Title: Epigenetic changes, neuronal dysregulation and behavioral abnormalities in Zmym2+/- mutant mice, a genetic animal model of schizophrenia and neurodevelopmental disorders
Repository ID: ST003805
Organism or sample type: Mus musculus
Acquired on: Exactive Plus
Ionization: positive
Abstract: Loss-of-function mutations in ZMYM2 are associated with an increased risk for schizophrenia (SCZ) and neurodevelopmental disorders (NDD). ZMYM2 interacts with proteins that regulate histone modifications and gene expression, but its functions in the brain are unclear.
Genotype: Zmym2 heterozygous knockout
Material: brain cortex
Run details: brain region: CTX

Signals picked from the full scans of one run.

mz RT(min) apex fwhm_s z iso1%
892.655 9.05 3.4e5 3 - -
858.590 9.06 4.6e5 5 - -
844.654 9.06 3.3e5 5 - -
793.496 9.06 3.0e5 2 - -
364.257 9.06 2.0e5 13 - -
830.507 9.06 6.8e5 4 1 42
787.544 9.06 4.6e5 2 - -
807.571 9.06 2.8e5 2 - -
359.316 9.06 1.8e5 3 - -
764.553 9.07 2.8e5 6 - -
411.348 9.07 2.0e5 1 - -
654.333 9.07 1.4e5 3 - -
272.295 9.07 1.2e5 1 - -
820.585 9.08 4.7e5 3 - -
651.533 9.08 4.5e5 3 - -
824.555 9.08 2.7e5 3 - -
742.574 9.08 5.0e5 2 1 45
371.316 9.08 3.2e5 7 - -
238.068 9.08 1.7e5 3 - -
740.558 9.08 3.3e5 1 - -
603.533 9.08 2.2e5 2 - -
869.656 9.08 2.0e5 2 - -
678.541 9.09 2.9e5 3 - -
236.077 9.09 1.7e5 6 - -
800.558 9.09 1.7e5 2 - -
788.028 9.10 4.4e5 3 - -
821.591 9.10 6.5e5 3 - -
723.599 9.10 6.0e5 3 - -
799.651 9.10 4.4e5 3 - -
868.653 9.11 6.8e5 4 - -
735.659 9.11 4.3e5 3 - -
728.605 9.11 2.8e5 7 - -
421.336 9.11 1.5e5 3 - -
449.154 9.11 3.9e5 4 - -
369.352 9.11 2.7e5 8 - -
761.552 9.12 2.4e5 2 - -
807.574 9.12 2.1e5 7 - -
806.505 9.12 5.0e5 5 - -
849.561 9.12 3.7e5 6 - -
822.092 9.12 4.9e5 4 - -
